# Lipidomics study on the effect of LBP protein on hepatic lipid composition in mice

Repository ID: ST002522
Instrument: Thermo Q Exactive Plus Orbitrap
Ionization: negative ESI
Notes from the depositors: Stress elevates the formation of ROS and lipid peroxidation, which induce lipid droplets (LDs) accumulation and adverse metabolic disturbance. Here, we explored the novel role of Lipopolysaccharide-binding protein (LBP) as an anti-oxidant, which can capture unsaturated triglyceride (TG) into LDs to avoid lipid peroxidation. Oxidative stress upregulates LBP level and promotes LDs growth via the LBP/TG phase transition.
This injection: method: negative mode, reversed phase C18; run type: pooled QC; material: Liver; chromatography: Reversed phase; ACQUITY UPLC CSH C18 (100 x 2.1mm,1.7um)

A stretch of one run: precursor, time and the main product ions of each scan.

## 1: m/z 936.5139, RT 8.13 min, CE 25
[112.9839,100%]
[180.9710,7%]
[238.9812,2%]
[498.5467,3%]
[717.8213,3%]
[840.9812,3%]

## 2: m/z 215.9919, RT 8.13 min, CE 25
[144.0070,2%]
[215.9918,100%]

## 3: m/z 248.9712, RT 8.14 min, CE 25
[112.9836,2%]
[248.9714,100%]

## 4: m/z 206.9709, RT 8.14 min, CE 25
[75.0013,1%]
[79.0567,1%]
[118.9911,16%]
[121.0278,3%]
[161.0443,2%]
[162.9809,100%]
[164.8940,2%]
[206.9708,46%]

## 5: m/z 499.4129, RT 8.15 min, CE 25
[110.9434,2%]
[125.0955,21%]
[169.0845,2%]
[187.0958,9%]
[243.1215,8%]
[255.2313,18%]
[261.1320,12%]
[305.2594,2%]
[334.1188,2%]
[370.8323,2%]
[481.4020,2%]
[499.4151,100%]

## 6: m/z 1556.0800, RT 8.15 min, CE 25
[76.7461,11%]
[86.3001,11%]
[87.7953,11%]
[103.2033,11%]
[116.8866,11%]
[127.2953,10%]
[155.9282,11%]
[168.0423,12%]
[253.2145,29%]
[279.2313,100%]
[291.8152,11%]
[301.5351,13%]
[305.6933,11%]
[408.5021,12%]
[450.0216,11%]
[490.5907,12%]
[497.4218,12%]
[740.5187,82%]

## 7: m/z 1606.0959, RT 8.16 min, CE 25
[82.2795,2%]
[87.8367,2%]
[144.8969,1%]
[168.0409,2%]
[224.0663,3%]
[253.2153,26%]
[259.2416,4%]
[279.2308,100%]
[280.2335,2%]
[301.5234,2%]
[303.2307,71%]
[304.2339,2%]
[478.2923,4%]
[486.2988,1%]
[504.3078,6%]
[740.5193,55%]
[741.5189,2%]
[790.5342,52%]
[791.5354,3%]
[800.5278,2%]
[1042.1309,1%]
[1077.5757,1%]

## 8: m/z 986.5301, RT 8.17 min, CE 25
[112.9837,100%]
[180.9712,9%]
[183.9422,3%]
[276.9256,4%]
[360.0031,4%]
[922.9623,4%]

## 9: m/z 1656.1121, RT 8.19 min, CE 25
[87.8363,3%]
[87.8423,1%]
[168.0410,3%]
[205.1928,1%]
[224.0662,2%]
[259.2422,6%]
[279.2308,42%]
[301.5487,2%]
[303.2306,100%]
[304.2346,4%]
[486.2980,1%]
[504.3057,8%]
[528.3046,1%]
[790.3640,1%]
[790.5346,71%]
[791.5400,8%]
[850.5471,2%]

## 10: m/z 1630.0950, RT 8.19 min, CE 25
[78.9575,2%]
[87.8369,3%]
[168.0411,3%]
[224.0673,2%]
[253.2139,2%]
[255.2307,33%]
[257.2256,9%]
[259.2411,5%]
[279.2308,42%]
[279.2649,3%]
[301.2151,73%]
[301.2549,2%]
[302.2204,2%]
[303.2307,100%]
[304.2357,3%]
[480.3063,10%]
[504.3055,8%]
[764.5186,63%]
[765.5166,5%]
[790.5345,66%]
[790.7051,2%]
[791.5352,4%]

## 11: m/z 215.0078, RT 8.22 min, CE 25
[215.0079,100%]
[215.0468,1%]
[215.0572,1%]
[215.1266,1%]

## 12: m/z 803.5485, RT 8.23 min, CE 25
[98.9868,6%]
[170.8060,5%]
[253.2161,26%]
[254.2195,30%]
[255.2220,12%]
[279.2307,68%]
[280.2342,100%]
[281.2371,57%]
[282.2396,13%]
[480.2960,7%]
[539.5920,6%]
[741.5175,8%]
[742.5207,16%]
[743.5273,83%]

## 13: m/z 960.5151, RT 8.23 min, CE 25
[83.0054,4%]
[89.9293,3%]
[112.9838,100%]
[180.9716,6%]
[438.2215,4%]
[848.2792,4%]

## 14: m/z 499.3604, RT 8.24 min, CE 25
[101.0791,13%]
[110.9353,13%]
[114.0975,13%]
[125.0952,86%]
[187.0952,40%]
[237.9971,11%]
[243.1217,29%]
[255.2311,100%]
[261.1326,37%]
[312.2241,14%]
[318.7707,11%]

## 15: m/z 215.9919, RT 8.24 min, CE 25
[144.0073,3%]
[215.9915,100%]

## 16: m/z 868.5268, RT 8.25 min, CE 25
[112.9838,100%]
[192.8336,2%]
[226.9216,3%]
[279.2305,3%]
[382.0107,2%]
[788.8346,2%]

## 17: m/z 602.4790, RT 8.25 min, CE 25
[150.6158,1%]
[228.7787,1%]
[581.5386,1%]
[602.4786,100%]

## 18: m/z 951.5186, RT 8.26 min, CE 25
[136.9915,4%]
[144.9029,4%]
[241.0103,20%]
[253.9880,4%]
[283.2634,15%]
[301.2150,14%]
[369.4492,4%]
[419.2509,12%]
[581.3033,9%]
[883.5304,100%]

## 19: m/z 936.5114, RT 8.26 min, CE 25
[112.9838,100%]
[180.9714,9%]
[416.4670,5%]
[482.1519,6%]
[687.0550,6%]

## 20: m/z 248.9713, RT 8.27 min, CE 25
[112.9839,7%]
[126.9960,1%]
[180.9107,2%]
[248.9713,100%]

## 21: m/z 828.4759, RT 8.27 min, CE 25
[140.0098,6%]
[168.9623,5%]
[171.9265,6%]
[196.0367,5%]
[197.2239,5%]
[227.1793,11%]
[232.2106,6%]
[255.2312,100%]
[256.2345,7%]
[279.2302,17%]
[280.2361,6%]
[281.2249,70%]
[301.2168,7%]
[302.2178,9%]
[303.2288,16%]
[325.2154,50%]
[327.2323,10%]
[452.2752,24%]
[696.9249,5%]
[760.4883,88%]
[767.5311,11%]
[821.8082,5%]

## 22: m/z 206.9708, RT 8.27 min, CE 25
[85.9023,1%]
[118.9913,14%]
[121.0276,3%]
[161.0445,3%]
[162.9810,100%]
[163.0746,1%]
[164.8933,2%]
[180.0253,1%]
[206.9708,47%]

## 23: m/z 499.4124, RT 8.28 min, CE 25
[98.1190,1%]
[99.8774,1%]
[125.0951,12%]
[187.0960,7%]
[218.1633,1%]
[243.1219,4%]
[249.7677,1%]
[255.2303,13%]
[261.1327,6%]
[267.2455,1%]
[322.1299,1%]
[481.4002,3%]
[499.4140,100%]

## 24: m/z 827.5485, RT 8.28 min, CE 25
[168.0410,8%]
[255.2305,25%]
[256.2350,15%]
[257.2344,9%]
[279.2316,100%]
[280.2348,45%]
[301.2148,36%]
[302.2184,28%]
[303.2240,22%]
[304.2297,8%]
[662.4133,8%]
[766.5252,14%]
[767.5381,79%]
[808.0913,9%]

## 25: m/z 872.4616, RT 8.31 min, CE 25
[112.9834,10%]
[253.2154,28%]
[303.2301,100%]
[503.5881,8%]
[736.4877,69%]
[804.4772,21%]

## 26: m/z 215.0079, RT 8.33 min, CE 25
[214.9591,1%]
[215.0079,100%]
[215.0562,1%]
[215.1270,1%]

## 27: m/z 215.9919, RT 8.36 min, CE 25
[144.0072,3%]
[215.9917,100%]

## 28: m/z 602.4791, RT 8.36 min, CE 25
[110.9391,1%]
[501.8392,1%]
[554.5773,1%]
[602.4793,100%]

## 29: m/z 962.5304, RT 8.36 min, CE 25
[103.8751,2%]
[112.9838,100%]
[180.9714,8%]
[279.2320,3%]
[714.8133,2%]

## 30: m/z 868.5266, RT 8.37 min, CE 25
[110.9420,4%]
[112.9838,100%]
[168.0514,4%]
[201.1703,5%]
[303.2339,5%]
[341.1833,5%]
[430.6693,4%]
[550.4632,4%]

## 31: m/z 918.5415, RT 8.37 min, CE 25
[90.0695,4%]
[102.0683,4%]
[112.9839,100%]
[290.8879,4%]
[562.6100,5%]
[886.9223,5%]

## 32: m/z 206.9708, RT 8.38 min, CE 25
[118.9913,16%]
[121.0276,4%]
[161.0435,2%]
[162.9810,100%]
[163.1109,1%]
[206.9707,45%]

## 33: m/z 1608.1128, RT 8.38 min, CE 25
[85.1697,2%]
[168.0417,1%]
[224.0678,1%]
[279.2309,100%]
[280.2351,3%]
[486.2981,1%]
[504.3075,5%]
[766.5351,54%]
[767.5394,3%]
[826.5548,2%]

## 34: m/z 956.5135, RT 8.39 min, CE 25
[90.9421,2%]
[91.0358,3%]
[118.9649,4%]
[146.9593,34%]
[174.9543,100%]
[252.1958,3%]

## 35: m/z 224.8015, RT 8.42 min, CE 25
[126.9030,5%]
[224.8016,100%]

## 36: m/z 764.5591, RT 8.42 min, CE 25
[78.9572,7%]
[140.0105,4%]
[168.0415,27%]
[227.2005,6%]
[253.2162,4%]
[255.2301,14%]
[257.2254,5%]
[259.2424,3%]
[279.2315,37%]
[280.2343,40%]
[281.2368,17%]
[291.1917,4%]
[301.2148,12%]
[303.2300,35%]
[304.2345,24%]
[305.2377,12%]
[345.0366,3%]
[480.3106,4%]
[703.5314,5%]
[704.5391,100%]
[718.6440,4%]
[749.6666,4%]

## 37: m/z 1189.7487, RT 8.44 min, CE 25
[201.7664,4%]
[221.1528,100%]
[257.1529,13%]
[368.8699,5%]
[394.2791,4%]
[750.9456,4%]
[913.5790,43%]
[967.5916,49%]
[1189.7466,37%]

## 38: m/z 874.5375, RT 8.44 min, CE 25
[78.9576,8%]
[96.9682,5%]
[152.9940,12%]
[241.0087,22%]
[242.0141,9%]
[243.0151,8%]
[269.2476,23%]
[270.2503,23%]
[271.2529,11%]
[279.2321,10%]
[303.2303,30%]
[304.2347,22%]
[305.2398,9%]
[327.2318,11%]
[405.2388,9%]
[406.2441,8%]
[407.2444,7%]
[568.2898,6%]
[569.3009,12%]
[814.5503,8%]
[828.4369,7%]
[874.5380,100%]

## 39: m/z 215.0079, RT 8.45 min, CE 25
[214.9591,1%]
[215.0078,100%]
[215.0563,1%]
[215.1265,1%]

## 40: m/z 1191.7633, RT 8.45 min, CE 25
[205.1580,17%]
[221.1528,87%]
[222.1561,13%]
[231.1731,17%]
[275.1631,21%]
[277.1782,35%]
[389.2305,17%]
[479.2631,10%]
[491.2573,4%]
[533.2756,21%]
[607.3975,38%]
[655.4167,4%]
[697.4260,27%]
[709.4313,6%]
[751.4327,22%]
[763.4346,5%]
[913.5809,5%]
[914.5762,15%]
[915.5934,100%]
[968.5943,19%]
[969.6038,63%]
[1191.7579,5%]

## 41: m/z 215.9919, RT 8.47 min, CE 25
[144.0072,2%]
[215.9917,100%]

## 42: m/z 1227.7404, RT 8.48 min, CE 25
[221.1521,88%]
[237.8274,24%]
[305.1078,29%]
[747.4454,24%]
[751.4424,32%]
[766.8943,25%]
[915.5872,90%]
[969.6087,100%]

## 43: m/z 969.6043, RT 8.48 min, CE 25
[95.0125,12%]
[111.0728,6%]
[144.9113,9%]
[205.1577,40%]
[245.1961,7%]
[315.1062,12%]
[376.0165,7%]
[472.2989,8%]
[491.2606,10%]
[533.2719,82%]
[751.4373,81%]
[763.4375,12%]
[871.5164,9%]
[969.6053,100%]

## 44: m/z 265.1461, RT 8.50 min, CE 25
[96.9584,6%]
[265.1460,100%]

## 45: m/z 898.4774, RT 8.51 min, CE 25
[78.9573,6%]
[112.9840,4%]
[152.9940,12%]
[223.0000,6%]
[227.1095,9%]
[241.0096,30%]
[259.2414,6%]
[279.2315,26%]
[295.2328,3%]
[295.2632,30%]
[296.2659,6%]
[297.0350,4%]
[303.2307,100%]
[303.2698,6%]
[304.2339,6%]
[315.0465,3%]
[431.2546,13%]
[476.2730,6%]
[593.3050,10%]
[762.5063,54%]
[830.4944,8%]
[852.4578,5%]

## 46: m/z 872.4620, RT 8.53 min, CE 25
[78.9574,9%]
[96.9584,8%]
[110.9394,6%]
[112.9839,16%]
[152.9939,15%]
[223.0003,8%]
[241.0085,40%]
[255.2309,36%]
[257.2252,14%]
[269.2472,28%]
[270.2505,9%]
[301.2148,100%]
[303.2306,32%]
[304.2337,17%]
[405.2365,12%]
[406.2422,11%]
[452.2788,13%]
[563.2134,6%]
[567.2889,11%]
[568.2957,7%]
[736.4897,98%]
[804.4727,13%]

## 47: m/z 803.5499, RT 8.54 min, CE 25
[126.9790,3%]
[144.9002,4%]
[168.0415,4%]
[255.2312,29%]
[256.2343,32%]
[257.2379,19%]
[277.2154,77%]
[278.1839,4%]
[278.2186,100%]
[279.2218,62%]
[280.2243,22%]
[481.3111,6%]
[482.3115,5%]
[518.4513,3%]
[713.0508,5%]
[741.5272,6%]
[742.5265,13%]
[743.5273,88%]

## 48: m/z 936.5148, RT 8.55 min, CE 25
[96.0121,2%]
[112.9838,100%]
[134.9361,1%]
[180.9707,8%]
[382.7882,2%]
[385.4411,2%]
[422.4324,1%]
[630.6851,2%]

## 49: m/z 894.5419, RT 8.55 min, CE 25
[93.9417,3%]
[112.9838,100%]
[168.0584,3%]
[279.2315,4%]
[282.7049,4%]
[323.3330,4%]
[482.9437,4%]

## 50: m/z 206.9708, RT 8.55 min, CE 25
[118.9914,15%]
[121.0278,3%]
[161.0440,3%]
[162.9810,100%]
[163.1105,1%]
[206.9708,45%]

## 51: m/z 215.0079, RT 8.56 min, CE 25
[214.9590,1%]
[215.0078,100%]
[215.0563,1%]
[215.1269,1%]

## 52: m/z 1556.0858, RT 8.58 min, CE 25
[82.2793,3%]
[127.9196,1%]
[168.0404,1%]
[181.4422,1%]
[228.9784,1%]
[233.2267,1%]
[255.2310,33%]
[256.2342,1%]
[277.2153,100%]
[277.2514,2%]
[278.2185,3%]
[279.2328,2%]
[301.5509,1%]
[406.1096,1%]
[480.3067,7%]
[561.5366,1%]
[740.5192,76%]
[741.5266,7%]
[800.5457,4%]
[1502.6477,1%]

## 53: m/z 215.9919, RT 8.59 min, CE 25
[144.0074,2%]
[172.0024,1%]
[215.9916,100%]

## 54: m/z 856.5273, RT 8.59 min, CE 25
[112.9838,100%]
[266.7649,2%]
[279.2321,5%]
[337.9824,2%]
[709.0872,2%]
[800.3956,2%]

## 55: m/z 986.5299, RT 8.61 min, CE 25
[97.9849,3%]
[110.8517,3%]
[112.9838,100%]
[174.9557,4%]
[180.9713,10%]
[192.9773,3%]
[745.8845,3%]
[953.6475,4%]

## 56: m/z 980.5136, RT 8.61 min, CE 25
[88.8807,2%]
[110.9359,3%]
[118.9643,5%]
[132.9363,2%]
[146.9594,38%]
[174.9541,100%]
[336.0099,3%]
[466.2932,3%]

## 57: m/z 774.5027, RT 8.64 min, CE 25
[122.8992,5%]
[162.8683,4%]
[168.7981,5%]
[223.2694,5%]
[251.1994,10%]
[267.2301,33%]
[279.2315,22%]
[280.2353,14%]
[281.2469,100%]
[282.2495,60%]
[283.2388,16%]
[283.2657,15%]
[284.2665,11%]
[327.2315,48%]
[464.2788,7%]
[755.9119,5%]

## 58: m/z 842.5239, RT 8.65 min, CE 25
[118.9395,14%]
[255.2310,63%]
[278.1015,14%]
[283.2399,26%]
[327.2304,100%]
[328.2361,29%]
[480.3114,17%]
[679.5053,15%]
[790.5391,57%]
[792.5397,31%]

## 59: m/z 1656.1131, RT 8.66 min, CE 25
[78.9572,1%]
[87.8363,4%]
[168.0415,3%]
[197.6266,1%]
[224.0676,2%]
[229.1944,4%]
[255.2311,50%]
[283.2411,28%]
[327.2306,83%]
[328.2335,3%]
[462.2962,2%]
[480.3065,14%]
[534.2965,1%]
[790.5343,100%]
[791.5393,7%]
[850.5549,3%]

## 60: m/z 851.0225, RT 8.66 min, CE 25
[78.9572,1%]
[168.0409,5%]
[224.0675,4%]
[229.1946,5%]
[255.2311,66%]
[283.2411,37%]
[327.2307,100%]
[462.2958,3%]
[480.3060,16%]
[534.2978,1%]
[790.5348,69%]
